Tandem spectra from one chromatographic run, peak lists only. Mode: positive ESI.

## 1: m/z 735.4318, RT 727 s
# ProductMz	RelativeIntensity
95.0880	34
133.0837	34
145.1004	45
307.2623	167
308.2907	43
365.1370	47
414.3655	31
495.3473	74
555.3597	77
615.3918	168
616.3877	77
617.3943	81
675.4075	401
676.4149	104
677.4213	87
678.4340	69
733.4553	61
735.4288	1000

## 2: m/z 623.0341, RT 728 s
# ProductMz	RelativeIntensity
289.9424	79
331.9531	141
351.9555	80
393.9713	160
413.9745	150
415.9731	127
455.9918	153
475.9927	262
477.9919	475
540.0078	1000
541.0121	147
558.0189	293
559.0138	80
561.3447	94
619.4326	162
620.4479	157
621.3602	190
623.0327	952

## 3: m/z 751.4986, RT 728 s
# ProductMz	RelativeIntensity
173.1539	65
509.3888	57
569.4229	58
571.4284	63
572.4285	64
629.4420	151
630.4386	54
631.4165	88
631.4595	171
632.4418	85
689.4617	195
690.4614	134
691.4722	299
692.4726	132
747.4766	62
748.4883	78
749.4786	686
751.4976	1000

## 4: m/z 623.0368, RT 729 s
# ProductMz	RelativeIntensity
289.9444	101
331.9531	186
351.9557	84
393.9643	102
413.9770	132
415.9747	139
455.9866	177
457.9873	96
475.9905	228
477.9885	372
540.0048	901
541.0045	147
558.0187	343
619.4360	118
620.4404	277
621.3600	287
621.4451	134
623.0303	1000

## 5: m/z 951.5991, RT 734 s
# ProductMz	RelativeIntensity
157.1030	17
163.0709	25
769.5256	27
771.5264	35
829.5417	33
831.5612	56
832.5473	27
838.5298	17
889.5482	89
890.5603	43
891.5727	178
892.5718	86
893.5784	29
947.5709	52
948.5728	69
949.4224	21
949.5861	374
951.5942	1000

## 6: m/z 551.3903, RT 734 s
# ProductMz	RelativeIntensity
223.0630	50
225.0479	46
261.1036	53
355.0642	59
369.3139	43
370.3135	45
429.3283	201
430.3361	45
431.3476	275
432.3128	44
432.3553	68
489.3513	264
490.3604	93
491.3644	456
492.3663	129
493.3620	59
549.3726	343
551.3843	1000

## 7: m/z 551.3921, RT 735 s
# ProductMz	RelativeIntensity
109.1062	46
223.0648	72
225.0456	49
299.0596	36
429.3345	218
430.3323	48
431.3084	81
431.3481	417
432.3506	191
489.3562	242
490.3628	74
491.3690	633
492.3693	173
493.3774	37
547.3556	43
548.3588	90
549.3770	457
551.3905	1000

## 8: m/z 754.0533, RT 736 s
# ProductMz	RelativeIntensity
115.1115	57
117.0904	44
173.1519	235
174.1551	32
175.1341	29
214.1536	27
231.1963	82
233.1765	36
289.2343	36
429.2791	29
631.4564	29
632.4503	32
691.4682	142
692.4732	63
750.4851	67
751.4936	1000
752.4969	591
754.0515	36

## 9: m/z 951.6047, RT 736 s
# ProductMz	RelativeIntensity
157.1278	24
510.4764	29
712.5257	26
771.5350	33
830.5421	35
831.5517	52
832.5555	54
887.5415	22
889.5708	129
890.5487	27
890.5863	30
891.5832	141
892.5768	84
893.5685	22
947.5635	34
948.5819	81
949.5840	467
951.5979	1000

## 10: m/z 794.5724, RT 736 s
# ProductMz	RelativeIntensity
117.0891	27
133.0770	21
173.1294	31
219.1421	23
235.1272	31
261.0845	24
341.1885	21
368.2769	30
479.3102	22
671.4448	24
672.4495	28
673.4470	29
732.4674	48
733.4657	57
735.4814	25
791.4903	70
792.4918	83
794.5672	1000

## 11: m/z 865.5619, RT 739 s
# ProductMz	RelativeIntensity
683.4937	32
685.4828	47
742.4883	32
743.5013	51
744.5216	32
745.5128	112
746.5154	30
747.5020	34
803.5239	77
804.5339	90
805.5375	147
805.6179	29
806.5474	91
807.4819	47
861.5429	67
862.5447	88
863.5543	510
865.5693	1000

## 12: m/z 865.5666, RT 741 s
# ProductMz	RelativeIntensity
683.4866	26
685.4995	41
743.5029	45
744.5049	34
745.5197	73
801.5084	46
803.5215	119
804.5291	53
805.5295	198
806.5432	97
807.4874	44
808.5551	25
808.6082	23
861.5405	56
862.5314	92
863.4573	23
863.5464	437
865.5607	1000

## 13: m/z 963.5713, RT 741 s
# ProductMz	RelativeIntensity
121.0636	27
218.2090	26
272.9833	24
523.4944	30
783.5023	26
843.5215	100
844.5431	53
845.5632	34
846.5350	28
903.5334	137
904.5380	65
905.5527	40
959.0325	36
960.0018	36
960.7532	30
961.6185	41
961.6779	34
963.5615	1000

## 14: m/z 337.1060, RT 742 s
# ProductMz	RelativeIntensity
97.0661	53
97.1014	55
163.0699	50
189.1634	66
190.0954	57
196.0712	52
200.0784	50
236.1263	64
263.2081	50
267.1963	78
279.1498	58
292.1520	103
303.2336	53
309.2820	50
335.1483	50
335.2121	67
335.3333	100
337.1031	1000

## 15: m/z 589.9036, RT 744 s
# ProductMz	RelativeIntensity
133.0854	1000
175.0988	136
177.1118	801
188.1041	245
221.1368	305
241.2485	141
283.1734	182
285.2795	149
289.1651	268
333.1897	323
334.1890	168
377.2154	365
419.2175	158
421.2410	265
471.3439	187
531.3681	215
532.3707	138
569.3162	154

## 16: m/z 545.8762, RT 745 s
# ProductMz	RelativeIntensity
102.0682	208
133.0859	1000
144.0775	279
166.0915	151
177.1122	996
178.1156	130
188.1010	126
193.0118	177
221.1384	265
241.2514	137
283.1785	146
289.1604	234
305.1354	185
333.1919	343
347.3249	130
349.3472	138
377.2167	380
421.2344	140

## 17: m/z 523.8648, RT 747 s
# ProductMz	RelativeIntensity
133.0858	292
144.0763	75
166.0897	86
177.1142	294
188.1042	78
209.0774	207
221.1398	158
265.1592	62
283.1716	80
289.1665	92
329.3005	61
333.1865	278
377.2199	120
421.2455	123
443.3003	87
463.3447	68
521.3427	1000
522.3450	343

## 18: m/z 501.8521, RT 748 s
# ProductMz	RelativeIntensity
105.0721	149
123.0802	200
133.0856	1000
151.0775	183
177.1122	491
181.0876	168
221.1376	161
227.1384	184
289.1609	264
333.1941	247
377.2163	183
378.2236	212
379.2758	182
419.2308	162
461.2846	157
481.2638	332
499.3495	254
500.2689	217

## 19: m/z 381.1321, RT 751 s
# ProductMz	RelativeIntensity
95.0903	17
123.0473	19
177.0971	18
194.0470	18
206.0860	21
225.1643	18
234.1130	73
253.1307	31
256.2686	19
263.1328	24
291.1667	51
292.1841	22
309.1981	17
325.1643	21
336.2278	139
337.2297	31
347.2427	17
381.1299	1000

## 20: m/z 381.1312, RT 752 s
# ProductMz	RelativeIntensity
95.0850	34
112.0771	24
121.0642	30
157.1372	29
191.0682	40
195.1322	25
225.1579	54
234.1145	45
263.1774	26
279.1712	32
290.2008	24
291.1623	77
308.2237	26
318.1064	31
336.2336	117
338.3722	28
379.2715	52
381.1349	1000

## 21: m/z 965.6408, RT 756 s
# ProductMz	RelativeIntensity
131.0700	5
133.0854	21
177.1108	8
309.2773	214
310.2808	164
311.2845	35
335.2939	8
353.3066	12
354.3112	6
844.5199	6
905.5556	5
944.6609	10
945.6484	7
961.6878	25
962.6912	23
963.5695	50
963.7083	12
965.6369	1000

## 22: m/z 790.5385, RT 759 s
# ProductMz	RelativeIntensity
283.2638	11
309.2786	39
310.2833	53
311.2818	17
337.0954	11
671.4637	11
731.4746	42
732.4689	11
788.5301	15
790.5370	1000

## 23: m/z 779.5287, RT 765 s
# ProductMz	RelativeIntensity
223.0661	55
299.0601	60
355.0746	152
356.0838	72
359.0272	73
371.0958	60
377.3105	40
539.4474	43
599.4543	44
659.4800	171
660.4877	62
661.4994	46
717.4866	142
718.4877	44
719.5088	230
720.5063	101
777.5130	270
779.5265	1000

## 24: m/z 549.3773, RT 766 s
# ProductMz	RelativeIntensity
99.0423	83
109.1034	46
133.0895	60
211.0968	82
223.0876	43
233.0780	54
283.1834	51
297.2792	56
307.0115	45
309.2964	45
339.2890	57
431.3530	63
489.3569	96
491.3721	173
546.3304	64
547.3176	59
547.3536	128
549.3716	1000

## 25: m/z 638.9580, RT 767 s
# ProductMz	RelativeIntensity
117.0923	256
133.0835	230
175.1348	311
183.0973	173
233.1754	299
309.6852	140
337.1047	138
337.1956	152
338.1058	214
365.1360	156
517.3838	139
545.3530	160
563.3890	148
577.4060	499
636.3620	210
636.4371	372
636.7245	159
637.4309	1000

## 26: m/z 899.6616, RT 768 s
# ProductMz	RelativeIntensity
115.1116	305
117.0916	279
159.1363	138
173.1531	1000
175.1320	182
185.1339	194
214.1572	384
231.1950	518
232.1940	112
233.1737	248
243.1747	112
249.2048	165
272.1960	170
289.2346	156
347.2787	173
429.2826	160
896.5796	142
896.6619	128

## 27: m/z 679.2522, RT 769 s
# ProductMz	RelativeIntensity
115.0750	56
283.2648	323
284.2651	75
337.1046	628
338.1066	89
365.1346	1000
366.1399	244
367.1437	55
495.2584	175
496.2741	107
551.3259	338
552.3320	71
607.3963	195
617.4088	115
663.4526	165
664.4553	57
676.4553	79
677.4170	351

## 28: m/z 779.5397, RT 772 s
# ProductMz	RelativeIntensity
115.1105	324
173.1511	390
175.1324	219
225.0421	210
225.0608	177
233.1694	270
309.2736	245
355.0680	355
356.0681	280
365.1392	343
657.4772	174
659.4881	455
717.4977	289
719.5034	1000
720.4977	306
720.5267	330
775.5395	188
777.5129	968

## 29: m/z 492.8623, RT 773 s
# ProductMz	RelativeIntensity
123.0405	495
173.0847	863
196.0995	577
213.2223	454
233.1877	643
284.2661	449
292.1856	444
307.1919	623
313.2786	791
327.2031	561
375.2458	480
407.2100	459
416.3889	449
431.3468	1000
433.3180	577
447.2919	612
490.3720	623
490.4021	618

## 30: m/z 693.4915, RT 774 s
# ProductMz	RelativeIntensity
107.0857	68
209.0818	61
283.2645	223
337.1042	184
435.2083	75
436.2075	58
513.4178	70
571.4332	54
572.4497	55
573.4419	206
613.4044	55
631.4543	202
633.4319	91
633.4741	241
634.4689	107
690.4730	100
691.4816	490
693.4915	1000

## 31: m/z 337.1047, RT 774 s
# ProductMz	RelativeIntensity
115.0798	61
168.0740	65
177.0761	71
180.1071	87
180.1504	80
183.0597	60
224.1316	60
225.1280	63
227.0190	110
266.1876	145
267.1999	199
276.2380	63
279.1013	73
285.1928	62
292.2009	108
293.1815	118
335.3435	162
337.1038	1000

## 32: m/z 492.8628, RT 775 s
# ProductMz	RelativeIntensity
115.1109	365
143.0683	456
179.1061	369
191.0936	386
223.0912	390
255.1674	378
277.1440	490
326.1659	382
365.1728	494
369.1253	440
389.2505	431
417.2081	373
431.3474	1000
432.3486	772
433.3333	826
441.8106	419
448.2429	444
490.3576	705

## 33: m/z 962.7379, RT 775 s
# ProductMz	RelativeIntensity
97.1080	50
101.0968	77
115.0806	86
115.1115	223
117.0909	155
173.1532	1000
174.1587	144
175.1294	66
191.1671	63
231.1942	415
233.1739	159
289.2408	79
290.2383	62
297.1042	55
945.7201	60
959.5383	64
960.6375	86
962.7465	646

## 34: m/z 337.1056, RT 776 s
# ProductMz	RelativeIntensity
126.0901	78
163.1512	75
177.0509	66
177.1322	85
181.1308	69
233.1569	84
247.1014	66
247.1306	68
251.1307	162
263.2022	64
266.1876	62
267.1938	65
280.2108	69
292.2109	64
293.1870	76
296.0483	62
335.3428	111
337.1010	1000

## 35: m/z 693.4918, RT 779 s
# ProductMz	RelativeIntensity
117.0883	40
175.1329	45
233.1735	45
261.1673	34
309.2816	35
319.2099	38
337.1017	41
413.2610	55
573.4429	78
574.4453	36
631.4456	81
632.4241	41
633.4667	114
634.4688	60
690.4672	105
691.3516	66
691.4713	378
693.4877	1000

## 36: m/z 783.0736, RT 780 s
# ProductMz	RelativeIntensity
115.1140	221
117.0887	145
173.1530	1000
174.1569	195
175.1312	261
214.1586	176
231.1912	242
233.1758	248
243.1748	142
309.2830	152
393.2951	219
413.2618	214
429.2777	132
482.3636	115
719.5093	135
779.5236	602
780.5338	672
781.5344	286

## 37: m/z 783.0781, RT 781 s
# ProductMz	RelativeIntensity
115.1112	354
117.0919	313
173.1525	1000
175.1277	116
185.1348	187
203.1665	75
214.1554	168
231.1973	358
233.1771	145
243.1802	95
289.2344	213
313.1975	78
337.0979	80
347.2792	118
429.2796	101
779.5256	533
780.5344	298
781.5448	273

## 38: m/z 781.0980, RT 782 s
# ProductMz	RelativeIntensity
115.1130	367
117.0923	172
173.1543	703
174.1578	130
175.1354	192
177.1134	78
185.1346	98
214.1547	160
223.0641	79
231.1960	201
233.1717	141
272.1982	71
289.2362	105
337.1029	68
719.5082	76
777.5164	93
778.5643	105
779.5237	1000

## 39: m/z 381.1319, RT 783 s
# ProductMz	RelativeIntensity
105.0734	31
112.0779	50
178.1170	46
179.1118	32
194.0782	31
197.0925	33
225.1566	31
234.1128	60
235.1249	31
279.1638	38
289.2050	33
291.1714	155
292.1724	40
336.2289	187
337.2562	36
378.3127	31
379.2012	40
381.1296	1000

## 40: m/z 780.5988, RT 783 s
# ProductMz	RelativeIntensity
115.1128	319
117.0934	191
173.1543	1000
174.1561	108
175.1304	89
185.1362	70
214.1561	124
231.1936	286
232.1976	158
233.1772	93
289.2418	74
291.2238	72
337.1044	136
371.2418	88
719.4956	95
777.5216	162
778.5069	258
778.5621	113

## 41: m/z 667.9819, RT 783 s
# ProductMz	RelativeIntensity
155.0628	175
175.1280	384
181.0860	197
211.0924	318
215.1403	163
217.0991	175
233.1790	429
251.1261	307
257.1586	195
269.1306	181
291.1574	231
337.1143	201
339.3060	167
389.2484	168
605.4364	198
664.4211	233
665.4570	1000
666.4598	616

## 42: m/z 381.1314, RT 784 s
# ProductMz	RelativeIntensity
149.0635	38
163.0669	44
180.1064	41
210.0758	40
225.1641	60
234.1150	133
235.1075	49
237.1065	56
280.1610	63
291.1744	171
308.2314	43
319.0522	42
320.0250	45
322.1342	45
336.2233	248
337.2298	50
377.9473	40
381.1330	1000

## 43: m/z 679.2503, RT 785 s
# ProductMz	RelativeIntensity
217.1075	30
309.2723	34
337.1020	475
338.1034	61
365.1336	1000
366.1343	294
367.1355	54
367.1714	30
495.2663	83
496.2630	54
551.3237	69
552.3357	46
607.3934	98
617.4072	31
663.4477	60
676.4481	33
676.4797	33
677.4169	65

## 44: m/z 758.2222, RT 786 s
# ProductMz	RelativeIntensity
149.0440	129
167.0560	338
225.0442	172
239.0936	527
240.0932	118
281.0486	200
299.0616	1000
300.0608	363
301.0651	160
344.9759	140
355.0653	219
356.0696	123
359.0287	653
360.0288	191
415.0399	285
429.0827	326
430.0934	116
503.1117	150

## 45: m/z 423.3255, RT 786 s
# ProductMz	RelativeIntensity
107.1424	47
113.0351	45
152.0741	70
171.0154	51
176.1147	51
195.0963	75
235.0887	47
237.1068	101
241.1345	53
294.1693	63
307.1425	45
365.1271	53
365.1591	144
378.2314	46
381.2437	55
421.2140	125
421.3230	59
423.3233	1000

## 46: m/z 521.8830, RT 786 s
# ProductMz	RelativeIntensity
115.1137	248
173.1544	1000
211.1188	189
231.1912	182
233.1659	178
265.1425	373
282.2737	180
309.2371	210
311.2161	205
313.0687	192
337.0988	227
349.1667	243
407.3331	392
425.3241	175
429.2842	266
461.3590	255
519.3173	227
519.3745	631

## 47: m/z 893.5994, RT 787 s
# ProductMz	RelativeIntensity
117.0921	86
214.1748	60
216.1589	52
231.1924	51
234.1569	55
261.2229	50
335.2903	53
575.5088	51
773.5580	50
774.5580	50
811.5462	56
831.5878	61
833.5762	146
889.5370	53
890.5410	51
891.5760	244
891.6563	88
893.5884	1000

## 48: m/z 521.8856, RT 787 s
# ProductMz	RelativeIntensity
115.1114	393
117.0927	610
173.1544	693
174.1598	412
175.1315	508
198.8639	334
221.1134	372
231.1938	567
401.3374	523
451.3519	368
461.3475	449
463.3264	374
485.3389	362
505.3307	437
519.3640	1000
519.4679	331
520.3324	390
520.3677	350

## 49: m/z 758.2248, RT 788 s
# ProductMz	RelativeIntensity
149.0449	144
167.0556	470
225.0422	247
239.0928	606
281.0520	263
299.0588	1000
300.0612	218
301.0592	238
355.0706	270
356.0757	149
359.0252	537
415.0344	406
416.0412	119
429.0874	334
430.0879	158
503.1045	201
504.1075	169
505.1012	128

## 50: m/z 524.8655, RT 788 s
# ProductMz	RelativeIntensity
149.0597	32
150.8555	33
171.0975	36
173.1480	48
185.0907	32
189.1625	35
203.1088	43
239.0985	35
263.1265	31
283.1713	50
309.2223	37
311.2183	36
427.3074	36
428.3087	37
462.3533	45
465.3637	38
522.5987	34
524.8640	1000

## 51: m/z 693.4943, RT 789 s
# ProductMz	RelativeIntensity
97.1050	80
137.0938	76
209.0782	84
309.2808	174
337.1080	78
365.1259	80
513.4219	103
573.4465	228
631.4460	218
633.4730	378
634.4697	241
666.4405	77
690.4835	173
691.3811	102
691.4253	182
691.4744	348
691.5083	572
693.4877	1000

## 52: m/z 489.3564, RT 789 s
# ProductMz	RelativeIntensity
107.0868	66
130.0821	44
139.0025	61
152.1120	71
156.0734	48
165.0979	57
175.0606	50
233.0400	45
233.0780	76
233.1154	1000
234.1135	54
267.1478	51
275.1933	55
323.2770	49
413.3008	47
487.3612	131
487.4040	84
489.3564	259

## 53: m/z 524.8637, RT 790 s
# ProductMz	RelativeIntensity
95.0904	19
97.0692	25
173.1538	73
175.1597	20
207.0940	34
222.1348	20
231.2022	19
243.1807	19
369.2634	21
429.2713	30
465.3486	28
467.3209	19
469.2095	21
521.3839	26
522.3771	23
522.6003	21
523.2791	38
524.8601	1000

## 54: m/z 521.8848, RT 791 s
# ProductMz	RelativeIntensity
115.1093	227
117.0909	404
173.1540	1000
174.1590	115
175.1310	201
231.1980	153
249.2035	122
255.1524	115
311.2185	198
387.2734	120
389.2516	124
429.2757	144
445.3142	107
447.2933	105
485.3493	127
505.3374	141
518.8393	107
519.3593	214

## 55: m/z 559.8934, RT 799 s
# ProductMz	RelativeIntensity
117.0918	140
133.0855	1000
144.0767	233
166.0910	169
177.1121	863
188.1021	160
210.1152	148
221.1388	261
283.1741	215
289.1591	113
311.2887	105
333.1880	350
375.2022	104
377.2152	312
419.2216	134
421.2415	166
556.4261	411
557.4249	256

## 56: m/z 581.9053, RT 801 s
# ProductMz	RelativeIntensity
117.0931	110
133.0865	1000
144.0771	236
175.0953	139
177.1125	984
188.1036	127
210.1235	164
221.1381	433
239.1448	124
265.1650	108
283.1775	239
289.1618	105
311.2950	137
327.1989	107
333.1865	328
377.2163	387
421.2403	251
569.3127	199

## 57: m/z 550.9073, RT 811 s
# ProductMz	RelativeIntensity
111.0827	126
115.1107	616
117.0912	390
118.0946	143
163.0678	114
173.1528	1000
175.1318	126
231.1980	113
233.1767	171
256.1611	110
311.2253	222
347.2728	122
372.2542	130
447.2940	230
491.3676	126
492.3858	140
505.3405	132
543.3854	249

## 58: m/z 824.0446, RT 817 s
# ProductMz	RelativeIntensity
133.0860	913
144.0804	177
166.0891	338
175.0956	184
177.1122	1000
188.1045	363
199.1250	182
210.1168	255
221.1375	243
232.1284	194
283.1719	155
311.2932	265
313.3123	139
333.1873	153
357.3334	156
764.5623	178
821.5786	369
824.0492	515

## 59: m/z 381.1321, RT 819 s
# ProductMz	RelativeIntensity
105.0364	589
178.0814	610
179.1075	660
184.1699	809
207.0662	532
213.1483	539
223.0724	539
250.1425	603
261.1268	688
264.1795	688
265.1873	836
280.2910	539
291.1652	773
294.1497	716
324.2300	546
336.2258	1000
337.1909	652
354.2418	553

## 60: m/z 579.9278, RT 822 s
# ProductMz	RelativeIntensity
115.0742	220
115.1125	430
117.0900	124
133.0844	138
173.1538	1000
174.1573	229
175.1349	238
221.1386	166
231.1945	187
233.1789	169
365.1565	146
369.2589	124
371.2399	148
485.3398	205
543.3965	242
558.6871	226
576.4598	129
577.3367	126

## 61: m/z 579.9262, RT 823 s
# ProductMz	RelativeIntensity
98.1064	134
115.1129	337
117.0923	193
124.0806	121
133.0865	143
141.0922	90
157.1192	137
173.1541	1000
175.1333	273
231.1956	209
233.1685	104
283.1741	121
370.2640	90
425.3004	92
427.3053	123
429.2745	133
487.3260	103
577.4009	117

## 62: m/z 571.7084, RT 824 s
# ProductMz	RelativeIntensity
117.0913	87
131.0690	119
133.0878	349
166.0875	172
177.1131	449
188.1039	97
210.1135	92
317.1724	1000
318.1739	89
333.1877	163
377.2136	181
378.2241	92
415.3218	134
441.3217	126
487.3238	106
569.3108	168
569.3817	142
569.8755	134

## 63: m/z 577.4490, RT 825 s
# ProductMz	RelativeIntensity
115.1135	218
117.0917	155
118.0940	71
159.1371	70
173.1526	1000
175.1326	194
231.1908	232
233.1756	175
274.1695	61
289.2311	69
291.2108	74
311.2225	98
337.1003	100
429.2814	101
545.3620	60
574.4330	72
575.3763	109
575.4310	60

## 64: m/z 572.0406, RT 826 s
# ProductMz	RelativeIntensity
124.0819	109
133.0865	263
137.0594	115
144.0786	232
166.0931	173
177.1094	539
277.1855	126
283.1708	220
317.1709	1000
318.1731	137
333.1921	169
377.2123	244
415.2669	111
415.3120	131
421.2370	296
569.3104	317
569.3751	193
570.3816	117

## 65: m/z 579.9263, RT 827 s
# ProductMz	RelativeIntensity
115.1122	465
116.1128	121
117.0900	530
173.1527	1000
174.1531	97
175.1317	247
214.1509	100
231.1950	439
232.1997	114
233.1762	302
255.1516	96
311.2199	169
369.2590	190
371.2446	153
429.2757	145
445.3058	96
485.3460	113
543.3812	117

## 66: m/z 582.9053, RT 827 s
# ProductMz	RelativeIntensity
115.1164	20
133.0857	46
146.1029	23
173.1540	94
177.1113	60
188.1043	20
221.1407	29
231.1964	34
283.1790	18
369.2484	24
371.2376	30
377.2216	20
429.2804	20
441.3165	19
551.3007	17
569.3134	21
581.3074	19
582.9062	1000

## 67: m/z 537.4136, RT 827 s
# ProductMz	RelativeIntensity
176.1111	11
215.1183	10
231.1957	12
255.1553	135
256.1620	14
281.1711	10
282.2820	22
353.1490	10
377.3207	12
406.9848	11
409.2386	11
447.2096	12
459.3904	11
471.3409	11
479.3403	11
535.3166	17
535.3966	21
537.4108	1000

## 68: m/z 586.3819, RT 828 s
# ProductMz	RelativeIntensity
133.0867	141
144.0733	70
166.0923	190
177.1126	218
178.1161	64
188.1047	97
232.1264	59
283.1805	57
289.1640	96
331.1695	62
333.1834	103
377.2150	139
569.3215	79
582.3989	117
582.9065	1000
583.4064	603
583.9064	268
584.4004	117

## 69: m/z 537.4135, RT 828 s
# ProductMz	RelativeIntensity
111.0774	20
179.1184	18
205.0203	25
216.1113	26
252.1819	19
255.1540	101
256.1598	20
268.1566	20
281.2907	24
282.2744	34
283.0287	21
324.2883	18
423.1104	32
470.3626	22
475.3083	20
475.3597	22
535.3954	73
537.4100	1000

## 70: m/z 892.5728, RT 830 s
# ProductMz	RelativeIntensity
133.0848	184
166.0904	62
177.1116	136
188.1018	46
197.1084	37
210.1191	39
243.1168	40
254.1427	46
263.1540	55
322.2415	59
325.1715	42
332.1823	37
344.2472	56
377.2108	78
421.2360	50
890.0823	162
890.5895	185
892.5649	1000

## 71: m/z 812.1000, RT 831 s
# ProductMz	RelativeIntensity
115.1104	98
117.0903	190
133.0796	99
173.1514	1000
174.1546	171
175.1338	353
185.1339	119
203.1242	133
231.1939	122
233.1737	182
243.1764	153
316.1982	92
430.2549	92
783.9858	172
809.5341	109
809.5806	193
810.1114	113
810.5402	133

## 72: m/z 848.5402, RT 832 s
# ProductMz	RelativeIntensity
133.0865	230
149.0573	135
188.1052	154
210.1155	182
223.0652	184
299.0619	164
322.2263	119
337.1127	126
355.0741	287
359.0277	166
371.0896	168
429.0944	137
814.5753	146
845.5333	151
845.6091	194
846.0588	178
846.5596	153
848.5399	1000

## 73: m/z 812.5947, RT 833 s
# ProductMz	RelativeIntensity
115.1100	309
117.0924	320
173.1543	1000
174.1644	114
175.1301	267
177.0894	105
185.1342	228
214.1519	119
231.1939	322
233.1745	305
243.1812	191
244.1824	194
289.2372	107
407.2989	188
429.2889	120
475.2918	124
503.3524	196
812.5987	137

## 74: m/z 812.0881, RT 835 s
# ProductMz	RelativeIntensity
115.1112	149
117.0899	217
173.1538	1000
174.1547	148
175.1333	335
185.1352	204
203.1266	481
214.1557	165
231.1967	411
233.1758	246
243.1749	182
289.2386	181
347.2780	189
809.4766	132
809.5389	127
809.5811	159
810.5058	238
812.0781	219

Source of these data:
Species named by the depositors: Colostethus panamansis
Mass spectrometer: maXis
Study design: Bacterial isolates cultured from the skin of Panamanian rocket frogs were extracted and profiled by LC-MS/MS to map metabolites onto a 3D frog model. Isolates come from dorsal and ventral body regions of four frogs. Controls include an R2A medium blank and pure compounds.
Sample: setting: dorsal skin; extract: ethyl acetate; medium: R2A broth
Study: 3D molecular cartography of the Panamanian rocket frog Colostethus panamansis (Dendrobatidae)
